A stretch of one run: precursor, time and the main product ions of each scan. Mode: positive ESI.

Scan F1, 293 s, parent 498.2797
	88.0103|0.06
	98.9567|0.07
	133.0776|0.06
	154.9886|0.17
	157.0796|0.06
	159.0954|0.07
	171.0965|0.06
	173.0011|0.10
	309.2108|0.35
	310.2137|0.07
	313.2632|1.00
	314.2670|0.24
	326.2595|0.12
	451.3162|0.08

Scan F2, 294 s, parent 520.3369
	86.0683|0.05
	104.0805|0.23
	121.0768|0.03
	124.9753|0.05
	184.0543|1.00
	185.0575|0.05
	311.2261|0.04
	337.2633|0.05
	339.2805|0.29
	502.3268|0.03
	517.3831|0.06
	520.3380|0.14

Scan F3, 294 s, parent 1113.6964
	109.0752|0.06
	259.1556|0.09
	325.2065|0.08
	327.2220|0.13
	379.2560|0.04
	417.3105|0.04
	435.3207|0.56
	436.3244|0.17
	539.3352|0.65
	540.3387|0.22
	541.3425|0.05
	557.3458|1.00
	558.3491|0.35
	559.3527|0.07

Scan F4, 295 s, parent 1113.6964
	259.1565|0.10
	327.2232|0.14
	339.2800|0.32
	435.3201|0.60
	436.3232|0.19
	437.3366|0.49
	438.3378|0.11
	523.3005|0.12
	539.3345|0.63
	540.3375|0.19
	557.3455|1.00
	558.3488|0.32
	559.3540|0.12
	581.3442|0.23

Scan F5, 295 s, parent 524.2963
	95.0574|0.08
	107.0586|0.10
	109.0760|0.11
	121.0766|0.07
	135.0933|0.08
	157.0793|0.06
	159.0954|0.07
	184.0543|0.24
	337.2636|0.10
	339.2797|1.00
	340.2828|0.23
	352.2751|0.08
	419.3239|0.15
	524.3033|0.25

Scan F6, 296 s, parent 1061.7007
	413.2973|0.36
	435.3204|0.63
	437.3358|1.00
	438.3393|0.36
	483.3088|0.31
	501.3172|0.58
	502.3191|0.28
	505.3101|0.34
	539.3351|0.68
	557.3455|0.90
	558.3494|0.31
	559.3234|0.48
	579.3301|0.68
	581.3442|0.57

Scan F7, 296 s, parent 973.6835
	233.1383|0.14
	261.1714|0.13
	309.2105|0.18
	327.2222|0.39
	405.3091|0.13
	423.3201|0.27
	433.3047|0.47
	434.3079|0.15
	451.3158|0.81
	452.3192|0.28
	469.3271|0.80
	470.3304|0.25
	487.3381|1.00
	488.3415|0.33

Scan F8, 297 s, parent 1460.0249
	309.2108|0.07
	327.2222|0.15
	405.3088|0.06
	423.3202|0.12
	425.3353|0.06
	433.3051|0.26
	434.3087|0.08
	451.3162|0.47
	452.3199|0.15
	469.3273|0.57
	470.3308|0.17
	487.3384|1.00
	488.3417|0.32
	489.3441|0.05

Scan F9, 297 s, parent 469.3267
	107.0590|0.72
	133.0766|0.88
	145.0788|0.65
	147.0946|0.66
	157.0797|0.72
	159.0962|1.00
	161.1113|0.67
	173.1123|0.92
	185.1132|0.85
	187.1293|0.67
	309.2096|0.91
	327.2217|0.93
	451.3158|0.71
	469.3282|0.70

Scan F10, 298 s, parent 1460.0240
	309.2108|0.10
	327.2220|0.19
	405.3091|0.07
	423.3203|0.14
	433.3048|0.30
	434.3082|0.09
	449.3008|0.09
	451.3158|0.54
	452.3195|0.17
	467.3115|0.10
	469.3272|0.67
	470.3306|0.21
	487.3382|1.00
	488.3416|0.31

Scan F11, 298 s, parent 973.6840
	309.2099|0.32
	325.2063|0.46
	327.2219|0.52
	423.3206|0.33
	433.3047|0.55
	437.3365|0.70
	449.2997|0.38
	451.3154|0.91
	452.3202|0.34
	455.3468|1.00
	467.3109|0.43
	469.3270|0.93
	470.3307|0.30
	487.3382|0.78

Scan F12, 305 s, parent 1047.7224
	203.1617|0.25
	245.1757|0.92
	257.1761|0.35
	381.3081|0.25
	399.3188|1.00
	400.3221|0.29
	405.3454|0.96
	406.3483|0.30
	423.3563|0.57
	485.3215|0.22
	509.3590|0.80
	510.3637|0.28
	527.3703|0.77
	528.3741|0.28

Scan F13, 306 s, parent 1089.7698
	109.0750|0.09
	189.1444|0.09
	201.1462|0.10
	203.1620|0.22
	215.1629|0.13
	229.1793|0.12
	405.3453|1.00
	406.3489|0.32
	423.3566|0.87
	424.3603|0.27
	509.3602|0.76
	510.3635|0.26
	527.3707|0.68
	528.3738|0.28

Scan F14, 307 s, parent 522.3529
	86.0680|0.05
	104.0803|0.23
	124.9753|0.06
	147.0945|0.05
	159.0956|0.06
	173.1119|0.06
	184.0543|1.00
	185.0570|0.06
	215.1254|0.04
	261.1718|0.08
	273.1720|0.04
	339.2803|0.04
	504.3419|0.04
	522.3522|0.14

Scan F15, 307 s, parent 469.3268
	145.0788|0.04
	159.0957|0.04
	171.0966|0.05
	185.1133|0.05
	201.1098|0.04
	223.1321|0.04
	257.1761|0.05
	294.1869|0.04
	309.2104|1.00
	310.2141|0.30
	311.2209|0.05
	433.3050|0.05
	451.3150|0.12
	452.3192|0.05

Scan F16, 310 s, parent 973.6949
	309.2109|0.09
	311.2256|0.10
	435.3197|0.10
	451.3158|0.23
	452.3189|0.10
	453.3311|0.34
	454.3354|0.13
	467.3107|0.14
	469.3261|0.13
	469.3604|0.15
	485.3223|1.00
	486.3261|0.46
	487.3298|0.11
	493.3262|0.13

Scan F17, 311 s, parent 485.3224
	95.0572|0.66
	121.0759|0.80
	133.0770|0.91
	145.0783|0.75
	147.0950|0.77
	157.0796|0.78
	159.0963|0.83
	171.0964|0.68
	173.1123|1.00
	187.1286|0.79
	223.1326|0.77
	245.1754|0.79
	309.2094|0.85
	485.3226|0.66

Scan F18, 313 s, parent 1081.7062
	109.0751|0.07
	243.1597|0.07
	309.1588|0.13
	309.2105|0.12
	401.3141|0.10
	419.3251|1.00
	420.3285|0.32
	421.3345|0.07
	437.3363|0.20
	523.3395|0.65
	524.3430|0.23
	541.3503|0.62
	542.3536|0.22
	543.3622|0.10

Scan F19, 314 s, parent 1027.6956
	235.1541|0.09
	309.2104|0.27
	327.2219|0.47
	328.2252|0.10
	345.2332|0.22
	419.3246|0.20
	421.3405|0.30
	423.3204|0.23
	433.3047|0.35
	434.3078|0.10
	451.3160|1.00
	452.3195|0.29
	469.3271|0.59
	470.3303|0.17

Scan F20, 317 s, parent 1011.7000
	291.1992|0.07
	309.2103|0.36
	310.2143|0.09
	327.2219|0.13
	405.3090|0.08
	415.2932|0.09
	421.3404|0.21
	433.3048|0.42
	434.3083|0.14
	451.3158|1.00
	452.3192|0.33
	453.3250|0.07
	469.3269|0.27
	470.3302|0.10

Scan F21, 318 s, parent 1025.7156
	309.2107|0.66
	310.2136|0.15
	311.2241|0.06
	419.3243|0.04
	421.3407|0.10
	433.3049|0.04
	447.3203|0.10
	451.3155|0.12
	465.3321|1.00
	466.3354|0.32
	467.3430|0.13
	483.3424|0.13
	484.3470|0.05
	499.3370|0.05

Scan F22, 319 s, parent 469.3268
	107.0592|0.68
	119.0606|0.52
	133.0779|0.75
	145.0787|0.53
	147.0950|0.61
	157.0795|0.51
	159.0955|0.87
	173.1122|0.65
	189.1451|0.50
	309.2096|0.92
	311.2252|0.67
	313.2051|0.91
	319.2159|0.49
	451.3151|1.00

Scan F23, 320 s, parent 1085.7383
	109.0750|0.10
	125.0716|0.43
	201.1457|0.12
	245.1756|0.14
	311.2256|0.09
	403.3292|0.11
	421.3405|1.00
	422.3440|0.32
	423.3514|0.09
	439.3516|0.14
	507.3429|0.11
	525.3547|0.36
	526.3567|0.12
	543.3662|0.23

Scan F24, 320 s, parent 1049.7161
	109.0749|0.11
	201.1465|0.10
	203.1617|0.11
	311.2260|0.10
	403.3306|0.11
	421.3407|1.00
	422.3440|0.32
	507.3425|0.41
	508.3463|0.16
	509.3203|0.27
	525.3550|0.47
	526.3578|0.17
	565.3493|0.47
	566.3522|0.19

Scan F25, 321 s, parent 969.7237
	261.1714|0.28
	311.2261|0.18
	421.3404|0.08
	423.3191|0.12
	441.3316|0.23
	449.3008|0.22
	449.3351|0.20
	451.3150|0.12
	467.3123|1.00
	467.3435|0.77
	468.3159|0.30
	468.3485|0.26
	469.3262|0.29
	485.3230|0.12

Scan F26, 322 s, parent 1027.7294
	261.1711|0.12
	311.2265|0.11
	325.2066|0.06
	421.3403|0.14
	437.3362|0.08
	441.3317|0.09
	449.3009|0.22
	450.3029|0.07
	451.3147|0.07
	467.3123|1.00
	468.3152|0.32
	469.3252|0.18
	541.3502|0.22
	542.3539|0.07

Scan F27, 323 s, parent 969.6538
	261.1706|0.28
	311.2282|0.10
	421.3410|0.23
	423.3206|0.14
	441.3324|0.24
	449.2998|0.23
	451.3151|0.17
	453.3315|0.30
	467.3112|1.00
	468.3146|0.34
	469.3256|0.35
	493.3255|0.10
	509.3213|0.16
	541.3481|0.12

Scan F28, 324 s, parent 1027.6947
	259.1557|0.10
	271.1567|0.04
	313.2054|0.03
	327.2220|0.14
	328.2252|0.03
	437.3363|0.35
	438.3401|0.12
	467.3122|0.03
	541.3505|1.00
	542.3536|0.35
	543.3571|0.07

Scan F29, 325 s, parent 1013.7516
	125.0718|0.64
	245.1753|0.30
	311.2259|0.45
	327.2220|0.27
	421.3413|0.47
	435.3214|0.29
	435.3554|0.31
	437.3367|0.45
	439.3508|0.40
	451.3154|0.42
	453.3311|0.80
	454.3358|0.43
	541.3511|1.00
	542.3547|0.42

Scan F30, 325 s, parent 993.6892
	311.2261|0.43
	327.2234|0.27
	419.3253|0.88
	420.3286|0.28
	421.3406|0.44
	435.3196|0.40
	437.3354|0.45
	451.3130|0.54
	453.3314|1.00
	454.3333|0.28
	507.3026|0.30
	509.3197|0.42
	541.3522|0.94
	542.3530|0.28

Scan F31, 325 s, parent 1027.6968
	327.2220|0.41
	419.3257|0.22
	423.3195|0.25
	433.3040|0.31
	435.3554|0.24
	437.3361|0.44
	451.3159|0.71
	452.3206|0.23
	453.3306|0.39
	467.3116|0.26
	469.3274|0.37
	483.3417|0.21
	541.3513|1.00
	542.3538|0.39

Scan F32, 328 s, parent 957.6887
	145.0272|0.07
	163.0392|0.07
	327.2220|0.03
	329.2382|0.05
	435.3201|0.05
	453.3304|0.13
	454.3329|0.04
	469.3262|0.03
	471.3422|0.07
	655.3824|1.00
	656.3864|0.40
	657.3885|0.09

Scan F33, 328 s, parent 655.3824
	145.0269|0.01
	185.0231|0.20
	186.0261|0.02
	199.0397|0.01
	329.2391|0.01
	359.2098|0.02
	455.3396|0.01
	493.3262|0.08
	494.3279|0.04
	509.2927|0.01
	527.3036|0.02
	545.3129|0.01
	653.4002|0.01
	655.3831|1.00

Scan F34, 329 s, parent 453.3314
	107.0593|0.76
	109.0749|0.62
	119.0604|0.75
	121.0761|0.72
	133.0772|0.94
	145.0790|0.66
	147.0948|0.70
	159.0954|0.65
	161.1112|0.67
	173.1126|0.75
	187.1292|1.00
	259.1559|0.99
	311.2253|0.61
	451.3151|0.89

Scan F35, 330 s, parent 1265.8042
	311.2272|0.07
	329.2375|0.30
	330.2409|0.07
	425.3351|0.13
	435.3209|0.30
	436.3228|0.10
	437.3360|0.12
	453.3317|1.00
	454.3351|0.30
	455.3411|0.08
	471.3427|0.60
	472.3457|0.19
	723.4105|0.18
	724.4144|0.08

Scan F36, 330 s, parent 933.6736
	245.1754|0.12
	283.2505|0.08
	365.2744|0.06
	409.2665|0.09
	425.3355|0.08
	433.3042|0.14
	449.3002|0.57
	450.3052|0.14
	451.3157|1.00
	452.3188|0.20
	453.3304|0.14
	467.3105|0.15
	469.3260|0.08
	471.3430|0.15

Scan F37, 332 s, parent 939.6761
	245.1752|0.04
	261.1708|0.04
	271.1932|0.04
	309.2106|0.06
	365.2763|0.06
	405.3090|0.03
	411.2830|0.05
	433.3055|0.14
	434.3090|0.05
	451.3157|1.00
	452.3192|0.34
	453.3264|0.08
	467.3116|0.04
	469.3259|0.10

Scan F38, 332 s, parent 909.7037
	125.0718|0.30
	189.1449|0.10
	201.1462|0.15
	203.1619|0.15
	295.2307|0.09
	313.2421|0.46
	314.2455|0.11
	409.3405|0.13
	411.3552|0.08
	419.3254|0.13
	437.3363|1.00
	438.3399|0.33
	455.3474|0.36
	456.3510|0.12

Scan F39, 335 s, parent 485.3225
	119.0596|0.63
	121.0768|0.58
	133.0777|1.00
	145.0785|0.83
	147.0948|0.78
	159.0957|0.87
	161.1115|0.59
	173.1128|0.87
	185.1139|0.74
	187.1279|0.79
	231.1227|0.55
	233.1382|0.56
	257.1752|0.57
	325.2025|0.58

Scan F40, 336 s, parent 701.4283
	109.0749|0.14
	117.0294|0.22
	127.0148|0.18
	141.0316|1.00
	159.0430|0.32
	177.0564|0.19
	201.1460|0.30
	203.1614|0.13
	243.1601|0.14
	311.2256|0.28
	421.3392|0.31
	422.3428|0.15
	525.3540|0.95
	526.3581|0.38

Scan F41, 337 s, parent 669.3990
	185.0230|0.20
	186.0260|0.01
	199.0394|0.02
	507.3411|0.08
	508.3453|0.03
	666.4863|0.01
	667.4177|0.01
	669.3986|1.00

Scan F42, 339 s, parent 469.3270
	107.0593|0.08
	119.0610|0.08
	121.0760|0.10
	133.0773|0.09
	135.0931|0.09
	145.0786|0.09
	147.0942|0.11
	187.1293|0.13
	215.1264|0.14
	233.1381|1.00
	234.1413|0.17
	245.1754|0.11
	309.2099|0.08
	469.3259|0.22

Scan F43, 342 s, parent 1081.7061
	233.1383|0.05
	259.1553|0.04
	327.2219|0.04
	437.3361|0.11
	438.3394|0.03
	541.3502|1.00
	542.3537|0.34
	543.3577|0.08

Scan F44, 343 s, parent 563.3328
	126.9762|0.04
	477.3286|0.05
	519.3418|1.00
	520.3452|0.40
	521.3503|0.11
	563.3329|0.86

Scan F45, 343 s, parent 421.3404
	95.0579|0.27
	109.0746|0.53
	121.0767|0.24
	133.0784|0.29
	135.0923|0.21
	159.0955|0.32
	171.0971|0.21
	173.1114|0.29
	185.1134|0.21
	187.1286|0.27
	201.1451|0.34
	231.1600|0.25
	311.2256|0.25
	421.3418|1.00

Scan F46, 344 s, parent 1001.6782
	109.0751|0.04
	231.1590|0.06
	245.1754|0.17
	246.1787|0.03
	257.1759|0.03
	311.2262|0.09
	363.2598|0.03
	409.2674|0.10
	421.3407|1.00
	422.3441|0.33
	423.2828|0.06
	423.3465|0.05
	427.2776|0.08
	441.2942|0.10

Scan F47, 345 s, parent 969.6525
	95.0576|0.03
	109.0750|0.05
	163.1275|0.04
	231.1587|0.08
	245.1754|0.17
	311.2260|0.11
	421.3405|1.00
	422.3442|0.35
	423.3478|0.06
	439.3515|0.04
	467.2755|0.05
	477.2590|0.04
	495.2709|0.09
	513.2812|0.06

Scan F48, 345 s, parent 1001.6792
	231.1588|0.07
	245.1748|0.17
	311.2256|0.09
	363.2591|0.03
	409.2672|0.11
	410.2710|0.04
	421.3405|1.00
	422.3442|0.33
	423.2833|0.08
	423.3475|0.05
	427.2783|0.10
	439.3518|0.04
	441.2942|0.12
	442.2981|0.03

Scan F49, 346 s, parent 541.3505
	107.0592|0.54
	109.0749|0.87
	135.0930|0.65
	147.0940|0.49
	159.0960|0.59
	173.1123|0.61
	211.1315|0.50
	233.1369|1.00
	259.1546|0.50
	267.1987|0.53
	421.3412|0.87
	435.3189|0.50
	437.3384|0.84
	541.3503|0.87

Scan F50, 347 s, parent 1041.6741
	163.1273|0.04
	231.1584|0.07
	245.1749|0.23
	246.1776|0.04
	311.2256|0.08
	351.2595|0.04
	419.3236|0.12
	421.3401|1.00
	422.3440|0.32
	423.3464|0.06
	445.2669|0.04
	463.2803|0.09
	481.2914|0.13
	482.2916|0.04

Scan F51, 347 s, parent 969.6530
	231.1591|0.09
	245.1737|0.18
	309.2094|0.07
	311.2267|0.15
	419.3256|0.10
	420.3294|0.08
	421.3405|1.00
	422.3456|0.32
	423.3524|0.07
	437.3359|0.09
	483.3427|0.18
	484.3463|0.10
	491.3112|0.12
	505.3269|0.08

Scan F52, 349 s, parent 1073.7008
	231.1592|0.07
	245.1757|0.19
	311.2266|0.09
	377.2760|0.11
	409.3041|0.16
	410.3072|0.05
	421.3405|1.00
	422.3436|0.31
	423.3476|0.05
	451.3524|0.18
	452.3565|0.09
	511.3763|0.07
	512.3806|0.05
	513.3179|0.11

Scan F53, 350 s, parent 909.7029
	125.0715|0.39
	189.1450|0.13
	201.1457|0.19
	203.1616|0.17
	219.1578|0.09
	295.2298|0.11
	313.2418|0.53
	314.2454|0.14
	409.3399|0.15
	419.3247|0.13
	437.3356|1.00
	438.3390|0.33
	455.3468|0.33
	456.3500|0.12

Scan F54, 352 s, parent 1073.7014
	132.0780|0.59
	231.1591|0.11
	245.1766|0.13
	311.2264|0.14
	409.3075|0.11
	421.3402|0.94
	422.3427|0.36
	435.3186|0.13
	453.3292|0.26
	454.3345|0.13
	493.3288|0.14
	605.3444|1.00
	606.3458|0.38
	609.3735|0.12

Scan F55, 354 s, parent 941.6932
	187.1298|0.11
	217.1418|0.12
	233.1383|0.09
	235.1538|0.14
	311.2267|0.18
	329.2376|0.61
	330.2408|0.15
	407.3247|0.10
	425.3363|0.19
	435.3207|0.50
	436.3245|0.18
	453.3314|1.00
	454.3351|0.34
	471.3425|0.22

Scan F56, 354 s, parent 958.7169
	311.2254|0.04
	329.2381|0.08
	435.3203|0.09
	453.3315|0.17
	454.3343|0.07
	471.3420|0.05
	493.3254|1.00
	494.3300|0.17
	511.3360|0.07

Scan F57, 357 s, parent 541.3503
	95.0575|0.44
	109.0750|0.78
	123.0919|0.33
	133.0788|0.30
	145.0778|0.32
	147.0946|0.39
	159.0948|0.37
	171.0949|0.42
	213.1469|0.35
	281.2151|0.39
	309.2103|0.40
	379.3257|0.41
	419.3237|1.00
	420.3246|0.41

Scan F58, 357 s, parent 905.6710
	109.0750|0.06
	201.1463|0.09
	219.1572|0.11
	293.2150|0.13
	311.2257|0.29
	312.2299|0.07
	395.2871|0.26
	396.2909|0.08
	407.3242|0.18
	417.3084|0.07
	435.3205|0.91
	436.3235|0.30
	453.3309|1.00
	454.3347|0.34

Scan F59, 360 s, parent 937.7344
	125.0715|0.29
	203.1630|0.15
	245.1751|0.27
	311.2238|0.19
	313.2413|0.25
	314.2434|0.15
	421.3383|0.40
	423.3539|0.17
	433.3019|0.15
	451.3499|1.00
	452.3481|0.31
	469.3603|0.56
	470.3658|0.30
	471.3448|0.19

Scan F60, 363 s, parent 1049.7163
	109.0751|0.11
	201.1460|0.11
	203.1618|0.12
	215.1630|0.07
	219.1578|0.09
	243.1598|0.09
	311.2261|0.09
	403.3288|0.11
	421.3406|1.00
	422.3444|0.32
	507.3439|0.19
	508.3477|0.06
	525.3547|0.50
	526.3582|0.17

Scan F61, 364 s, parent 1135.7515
	126.9765|0.03
	343.2495|0.04
	421.3406|0.11
	422.3439|0.06
	439.3532|0.05
	579.3649|1.00
	580.3682|0.37
	581.3735|0.10
	623.3903|0.09
	624.3932|0.04

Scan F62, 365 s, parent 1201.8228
	145.0271|0.08
	163.0391|0.09
	191.1609|0.08
	205.1775|0.09
	233.1377|0.07
	297.2462|0.05
	343.2537|0.43
	344.2571|0.10
	355.2544|0.16
	421.3409|0.18
	422.3443|0.06
	439.3516|1.00
	440.3543|0.33
	441.3582|0.05

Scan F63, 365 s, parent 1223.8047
	185.0228|0.08
	343.2538|0.03
	421.3418|0.03
	439.3508|0.10
	440.3549|0.06
	623.3918|1.00
	624.3948|0.37
	625.3983|0.08

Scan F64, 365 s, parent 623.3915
	185.0231|0.87
	331.9437|0.09
	351.9462|0.07
	393.9632|0.20
	413.9704|0.12
	415.9666|0.11
	455.9819|0.17
	457.9769|0.06
	475.9909|0.18
	477.9837|0.34
	540.0037|1.00
	541.0063|0.09
	558.0143|0.33
	623.3897|0.51

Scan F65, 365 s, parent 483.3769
	107.0592|0.06
	109.0745|0.05
	121.0774|0.03
	133.0829|0.03
	145.0774|0.06
	147.0945|0.03
	159.0983|0.03
	177.1064|0.03
	453.3674|0.29
	454.3682|0.10
	455.3723|0.04
	481.2850|0.03
	481.3585|0.06
	483.3758|1.00

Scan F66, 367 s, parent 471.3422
	107.0589|0.82
	119.0599|0.64
	121.0764|0.62
	133.0774|1.00
	145.0781|0.78
	147.0939|0.75
	159.0952|1.00
	173.1124|0.85
	187.1294|0.96
	189.1448|0.69
	201.1461|0.75
	261.1710|0.68
	329.2379|0.74
	435.3192|0.70

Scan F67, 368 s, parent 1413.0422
	217.1422|0.05
	235.1539|0.05
	311.2263|0.08
	329.2376|0.29
	330.2413|0.07
	407.3247|0.04
	425.3360|0.12
	435.3206|0.32
	436.3243|0.10
	453.3317|1.00
	454.3351|0.31
	455.3381|0.05
	471.3427|0.47
	472.3461|0.14

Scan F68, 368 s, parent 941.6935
	187.1291|0.11
	217.1418|0.11
	235.1539|0.12
	311.2260|0.19
	329.2375|0.56
	330.2412|0.13
	407.3246|0.09
	425.3354|0.24
	435.3204|0.54
	436.3242|0.18
	453.3310|1.00
	454.3349|0.34
	471.3423|0.42
	472.3461|0.14

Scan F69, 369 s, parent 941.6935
	187.1294|0.11
	217.1421|0.13
	235.1542|0.12
	261.1715|0.09
	311.2258|0.19
	329.2374|0.57
	330.2409|0.14
	425.3355|0.24
	435.3205|0.54
	436.3242|0.18
	453.3314|1.00
	454.3350|0.34
	471.3426|0.40
	472.3460|0.14

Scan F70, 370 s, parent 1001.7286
	235.1535|0.08
	311.2267|0.14
	327.2223|0.08
	329.2376|0.34
	421.3438|0.27
	422.3469|0.12
	425.3358|0.13
	435.3195|0.31
	453.3313|1.00
	454.3333|0.34
	471.3418|0.36
	472.3448|0.10
	531.3762|0.13
	533.3215|0.08

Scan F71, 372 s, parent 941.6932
	107.0593|0.14
	235.1531|0.14
	261.1732|0.14
	311.2267|0.20
	329.2377|0.52
	330.2429|0.12
	425.3358|0.24
	435.3198|0.61
	436.3274|0.20
	453.3301|1.00
	454.3350|0.28
	471.3429|0.37
	493.3246|0.95
	494.3250|0.24

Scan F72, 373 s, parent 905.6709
	187.1289|0.06
	201.1457|0.09
	219.1579|0.10
	293.2138|0.13
	311.2260|0.28
	312.2295|0.06
	395.2872|0.24
	396.2903|0.08
	407.3240|0.18
	417.3094|0.07
	435.3200|0.90
	436.3236|0.30
	453.3314|1.00
	454.3345|0.36

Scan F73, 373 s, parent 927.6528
	435.3210|0.05
	436.3231|0.06
	453.3304|0.06
	454.3333|0.07
	475.3139|1.00
	476.3169|0.34
	477.3198|0.06
	493.3251|0.21
	494.3290|0.07

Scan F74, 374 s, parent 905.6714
	125.0712|0.10
	189.1449|0.09
	201.1476|0.11
	219.1566|0.11
	311.2259|0.34
	313.2411|0.15
	395.2890|0.18
	407.3243|0.12
	435.3188|0.73
	436.3228|0.23
	437.3351|0.30
	453.3309|1.00
	454.3340|0.33
	455.3412|0.13

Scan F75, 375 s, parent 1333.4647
	407.3606|0.04
	421.3399|0.17
	422.3425|0.06
	425.3726|0.06
	511.3752|0.05
	525.3541|0.21
	526.3573|0.08
	542.3792|0.05
	546.4144|0.04
	547.3369|1.00
	548.3404|0.35
	549.3437|0.07
	551.3691|0.37
	552.3726|0.12

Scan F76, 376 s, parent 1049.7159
	109.0749|0.08
	201.1458|0.09
	203.1620|0.10
	215.1626|0.06
	219.1580|0.07
	243.1591|0.07
	311.2263|0.08
	403.3292|0.10
	421.3406|1.00
	422.3437|0.32
	507.3437|0.16
	508.3466|0.06
	525.3545|0.49
	526.3581|0.17

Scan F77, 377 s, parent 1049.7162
	109.0749|0.10
	201.1460|0.10
	203.1616|0.10
	215.1622|0.07
	219.1576|0.08
	243.1589|0.08
	311.2262|0.09
	403.3291|0.10
	421.3404|1.00
	422.3441|0.32
	507.3435|0.18
	508.3468|0.06
	525.3541|0.46
	526.3588|0.16

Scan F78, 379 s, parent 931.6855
	437.3351|0.03
	438.3386|0.04
	477.3300|1.00
	478.3331|0.31
	479.3365|0.06
	495.3403|0.44
	496.3444|0.15

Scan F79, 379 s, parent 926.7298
	125.0713|0.16
	201.1457|0.07
	203.1620|0.10
	313.2406|0.21
	409.3394|0.08
	419.3270|0.07
	437.3356|0.49
	438.3400|0.17
	455.3478|0.30
	456.3508|0.13
	477.3299|1.00
	478.3344|0.15
	495.3417|0.48
	496.3439|0.08

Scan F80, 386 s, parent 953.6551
	125.0713|0.23
	201.1452|0.05
	203.1631|0.06
	245.1757|0.10
	313.2415|0.24
	421.3402|0.27
	422.3430|0.07
	423.3571|0.11
	451.3521|0.68
	452.3550|0.24
	469.3622|0.57
	470.3673|0.21
	491.3461|1.00
	509.3576|0.47

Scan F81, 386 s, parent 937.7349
	125.0717|0.34
	201.1461|0.17
	203.1617|0.16
	219.1576|0.09
	245.1754|0.13
	295.2303|0.10
	313.2417|0.46
	314.2456|0.12
	423.3561|0.20
	433.3410|0.12
	451.3521|1.00
	452.3552|0.34
	469.3631|0.58
	470.3663|0.20

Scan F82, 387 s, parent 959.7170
	491.3457|1.00
	492.3499|0.37
	493.3528|0.06
	509.3569|0.40
	510.3599|0.15

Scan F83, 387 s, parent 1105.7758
	199.0397|0.14
	637.4078|1.00
	638.4111|0.41
	639.4147|0.09

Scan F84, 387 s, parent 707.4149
	199.0400|1.00
	200.0418|0.08
	474.3769|0.03
	663.4253|0.70
	664.4276|0.33
	665.4260|0.06
	705.5131|0.04
	707.4169|0.34

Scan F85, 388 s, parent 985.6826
	95.0578|0.05
	231.1586|0.07
	245.1750|0.31
	246.1784|0.06
	257.1768|0.06
	311.2257|0.10
	313.2390|0.04
	411.2826|0.24
	412.2852|0.05
	421.3403|1.00
	422.3439|0.32
	423.3508|0.07
	443.3805|0.04
	549.3530|0.07

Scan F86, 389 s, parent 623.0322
	331.9435|0.08
	351.9518|0.07
	393.9636|0.19
	413.9700|0.09
	415.9674|0.13
	455.9816|0.17
	457.9814|0.06
	475.9898|0.21
	477.9846|0.35
	517.3586|0.07
	540.0033|0.93
	541.0049|0.10
	558.0158|0.29
	623.0311|1.00

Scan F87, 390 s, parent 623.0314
	331.9442|0.08
	351.9513|0.07
	393.9624|0.15
	413.9720|0.09
	415.9686|0.09
	455.9829|0.15
	457.9757|0.06
	475.9901|0.13
	477.9854|0.30
	517.3594|0.09
	540.0042|0.76
	541.0054|0.06
	558.0140|0.25
	623.0311|1.00

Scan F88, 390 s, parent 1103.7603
	421.3418|0.04
	563.3692|1.00
	564.3715|0.37
	565.3493|0.23
	566.3532|0.08

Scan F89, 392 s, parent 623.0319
	331.9438|0.10
	351.9491|0.07
	353.9457|0.05
	393.9614|0.17
	413.9709|0.11
	415.9659|0.15
	455.9825|0.16
	457.9812|0.06
	475.9902|0.21
	477.9852|0.36
	540.0038|0.87
	541.0067|0.11
	558.0153|0.29
	623.0307|1.00

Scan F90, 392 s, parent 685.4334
	109.0746|0.13
	117.0292|0.24
	127.0150|0.09
	135.0923|0.09
	141.0318|1.00
	147.0942|0.09
	159.0454|0.32
	177.0559|0.19
	189.1425|0.08
	201.1460|0.10
	203.1610|0.21
	217.1798|0.08
	311.2639|0.15
	407.3609|0.26

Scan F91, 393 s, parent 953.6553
	109.0751|0.05
	231.1588|0.08
	245.1751|0.34
	246.1800|0.06
	257.1764|0.06
	269.1760|0.03
	311.2257|0.09
	313.2418|0.04
	421.3408|1.00
	422.3435|0.34
	423.3509|0.09
	439.3518|0.05
	469.2915|0.03

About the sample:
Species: Fomitopsis maunceae
Instrument: impact HD
Sample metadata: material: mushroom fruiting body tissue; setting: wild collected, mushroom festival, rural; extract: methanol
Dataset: Mount Pisgah Mushrooms 2019 Samples
Keywords: Mushrooms, Mount Pisgah
